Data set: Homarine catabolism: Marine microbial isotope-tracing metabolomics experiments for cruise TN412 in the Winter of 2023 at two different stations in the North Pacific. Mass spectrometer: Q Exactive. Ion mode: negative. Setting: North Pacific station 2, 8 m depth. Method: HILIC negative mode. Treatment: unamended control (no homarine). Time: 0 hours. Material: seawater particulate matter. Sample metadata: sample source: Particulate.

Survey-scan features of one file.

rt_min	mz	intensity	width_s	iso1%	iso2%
10.18	136.051	3.0e5	27	-	-
10.18	174.828	8.3e4	20	-	-
10.18	94.003	5.9e4	6	-	-
10.18	98.035	5.1e4	8	-	-
10.18	137.046	4.4e4	39	-	-
10.20	61.036	6.6e4	29	-	-
10.20	257.939	4.4e4	11	-	-
10.21	169.833	5.1e4	27	-	-
10.23	90.970	3.6e5	23	-	-
10.23	197.807	2.0e5	5	-	-
10.23	195.810	1.6e5	5	-	-
10.23	199.805	1.3e5	5	-	-
10.23	187.097	1.3e5	8	-	-
10.23	107.037	6.5e4	44	-	-
10.23	228.089	4.5e4	21	-	-
10.23	204.089	4.5e4	13	-	-
10.23	149.054	3.8e4	13	-	-
10.25	61.115	1.2e5	9	-	-
10.25	111.019	1.1e5	35	-	-
10.25	191.093	4.7e4	37	-	-
10.26	204.848	6.1e4	21	-	-
10.28	159.905	1.9e5	43	-	-
10.28	176.836	1.4e5	15	-	-
10.28	210.931	1.0e5	32	-	-
10.28	190.877	6.5e4	18	-	-
10.28	250.921	4.6e4	8	-	-
10.29	208.934	2.5e5	31	-	-
10.29	174.839	2.4e5	18	-	-
10.29	172.841	1.4e5	15	-	-
10.29	212.948	1.3e5	12	-	-
10.29	126.902	1.1e5	11	-	-
10.29	214.859	6.2e4	24	-	-
10.29	134.864	5.7e4	21	-	-
10.29	61.027	5.3e4	30	-	-
10.31	244.083	2.1e5	11	-	-
10.32	197.807	1.7e5	4	-	-
10.32	188.879	1.1e5	23	-	-
10.32	214.945	6.7e4	9	-	-
10.32	212.862	5.0e4	27	-	-
10.34	158.908	8.8e4	52	-	-
10.34	284.768	4.8e4	14	-	-
10.34	186.850	4.2e4	18	-	-
10.34	286.765	4.1e4	10	-	-
10.36	226.809	1.4e5	18	26	47
10.36	214.081	1.2e5	25	-	-
10.36	206.845	1.0e5	20	-	-
10.39	222.815	1.0e5	14	-	-
10.39	282.771	4.7e4	13	-	-
10.39	288.909	4.2e4	10	-	-
10.40	224.812	1.6e5	17	26	-
10.40	186.882	8.5e4	29	-	-
10.40	312.909	5.6e4	25	-	-
10.42	61.017	3.1e5	6	-	-
10.42	232.924	5.4e4	31	-	-
10.42	151.039	3.8e4	15	-	-
10.43	208.843	6.4e4	19	-	-
10.43	188.057	5.1e4	40	-	-
10.43	139.050	4.0e4	30	-	-
10.43	84.027	3.9e4	28	-	-
10.43	200.057	3.9e4	18	-	-
10.43	242.104	3.8e4	10	-	-
10.45	188.847	4.3e4	23	-	-
10.45	204.825	4.1e4	16	-	-
10.46	133.886	3.7e5	47	-	-
10.46	330.919	6.0e4	21	-	-
10.46	286.912	6.0e4	31	-	-
10.48	246.057	2.7e5	59	11	-
10.48	170.913	7.4e4	48	-	-
10.48	170.996	4.5e4	25	-	-
10.48	143.035	3.8e4	24	-	-
10.49	92.959	3.6e5	54	-	-
10.49	93.960	5.8e4	39	-	-
10.49	127.050	4.0e4	17	-	-
10.51	94.003	5.0e4	18	-	-
10.52	196.064	8.4e4	67	-	-
10.52	94.040	4.0e4	17	-	-
10.55	160.841	3.3e5	4	-	-
10.55	162.838	3.1e5	4	-	-
10.55	96.921	9.8e4	61	-	-
10.55	168.916	7.8e4	44	-	-
10.59	104.024	7.5e4	26	-	-
10.59	186.043	4.8e4	18	-	-
10.59	119.035	4.6e4	20	-	-
10.59	204.089	4.4e4	30	-	-
10.59	191.057	4.4e4	18	-	-
10.59	79.029	4.1e4	25	-	-
10.59	147.030	3.9e4	34	-	-
10.65	61.017	1.4e5	4	-	-
10.65	146.054	4.5e4	24	-	-
10.68	72.942	2.9e5	15	-	-
10.68	61.998	5.4e4	5	-	-
10.68	174.067	4.7e4	32	-	-
10.69	120.056	3.7e5	21	-	-
10.69	202.073	9.2e4	5	-	-
10.69	115.029	5.2e4	12	-	-
10.69	169.051	4.7e4	44	-	-
10.69	158.035	3.9e4	14	-	-
10.69	150.030	3.8e4	14	-	-
10.69	155.035	3.8e4	20	-	-
10.71	61.001	1.8e5	16	-	-
10.71	237.089	3.9e4	19	-	-
10.77	112.998	9.8e4	32	-	-
10.77	253.093	6.9e4	13	-	-
10.79	76.987	9.7e4	11	-	-
10.79	80.024	7.3e4	33	-	-
10.80	291.067	1.9e5	11	-	-
10.80	290.073	6.8e4	11	-	-
10.86	248.053	1.2e5	68	-	-
10.90	250.049	4.5e4	29	-	-
10.91	217.048	7.6e4	10	-	-
10.91	167.012	5.2e4	29	-	-
10.96	167.020	8.7e4	10	-	-
10.96	123.948	4.3e4	13	-	-
10.98	340.963	4.2e4	8	-	-
10.99	338.966	4.7e4	8	-	-
11.04	110.035	1.6e5	9	-	-
11.04	113.923	1.0e5	29	-	-
11.04	61.001	7.4e4	11	-	-
11.04	172.028	7.1e4	6	-	-
11.04	216.089	4.4e4	4	-	-
11.04	162.078	4.0e4	4	-	-
11.04	225.089	3.8e4	9	-	-
11.07	184.007	1.8e5	50	-	-
11.07	97.972	5.0e4	25	-	-
11.10	203.056	6.5e4	9	-	-
11.13	112.984	1.0e5	47	-	-
11.13	162.838	8.0e4	5	-	-
11.13	838.006	5.9e4	10	-	-
11.13	462.990	4.5e4	15	-	-
11.15	87.971	3.3e5	15	-	-
11.15	142.972	3.1e5	19	-	-
11.15	195.976	2.5e5	21	-	-
11.15	89.969	2.2e5	18	-	-
11.15	193.979	1.9e5	15	-	-
11.15	197.973	1.6e5	17	-	-
11.15	96.921	7.1e4	14	-	-
11.15	356.983	4.6e4	10	-	-
11.15	246.982	4.0e4	13	-	-
11.16	112.998	9.6e4	19	-	-
11.19	140.975	2.9e5	19	-	-
11.19	74.939	2.7e5	23	-	-
11.19	144.969	1.1e5	20	-	-
11.19	123.948	7.0e4	16	-	-
11.19	354.986	6.8e4	9	-	-
11.19	108.919	6.5e4	16	-	-
11.19	106.922	5.6e4	16	-	-
11.19	303.980	5.6e4	21	-	-
11.19	330.481	4.7e4	12	-	-
11.19	329.483	4.6e4	17	-	-
11.19	328.484	4.5e4	14	-	-
11.19	63.991	4.3e4	45	-	-
11.19	355.984	4.2e4	11	-	-
11.19	91.966	4.0e4	13	-	-
11.21	87.971	2.6e5	5	-	-
11.21	301.983	7.3e4	15	-	-
11.21	125.945	7.1e4	16	-	-
11.21	250.976	4.6e4	18	-	-
11.24	117.018	3.7e5	35	-	-
11.24	126.903	3.1e5	44	-	-
11.24	236.114	1.2e5	8	-	-
11.27	148.863	2.7e5	52	-	-
11.27	286.106	1.6e5	8	-	-
11.29	91.029	2.2e5	10	-	-
11.29	87.008	1.2e5	52	-	-
11.29	288.103	6.3e4	8	-	-
11.29	118.050	6.0e4	5	-	-
11.29	210.931	4.7e4	7	-	-
11.29	72.992	4.1e4	20	-	-
11.30	159.905	1.7e5	6	-	-
11.30	188.879	1.6e5	5	21	52
11.30	88.003	1.5e5	37	-	-
11.30	168.916	1.4e5	6	-	-
11.30	61.018	1.4e5	4	-	-
11.30	186.882	1.3e5	5	-	-
11.30	214.859	9.8e4	4	-	-
11.30	208.934	9.8e4	7	-	-
11.30	212.862	7.0e4	4	-	-
11.30	110.933	5.7e4	9	-	-
11.30	187.883	4.6e4	4	-	-
11.30	216.856	4.1e4	4	-	-
11.30	76.987	3.9e4	6	-	-
11.32	94.956	2.3e5	8	11	14
11.32	160.841	1.6e5	5	-	-
11.32	108.936	1.5e5	10	-	-
11.32	162.838	1.4e5	5	-	-
11.32	170.913	1.2e5	6	-	-
11.32	93.960	8.5e4	8	-	-
11.32	162.842	7.3e4	4	-	-
11.32	101.060	7.1e4	7	-	-
11.32	164.839	5.8e4	5	-	-
11.32	182.929	5.5e4	5	-	-
11.32	151.062	4.3e4	3	-	-
11.32	179.057	4.0e4	7	-	-
11.33	136.891	8.7e4	8	-	-
11.33	197.807	8.2e4	8	-	-
11.33	132.867	6.2e4	8	-	-
11.33	184.894	4.3e4	4	-	-
11.35	168.836	4.0e5	8	-	-
11.35	172.829	3.4e5	10	9	38
11.35	150.950	1.4e5	7	-	-
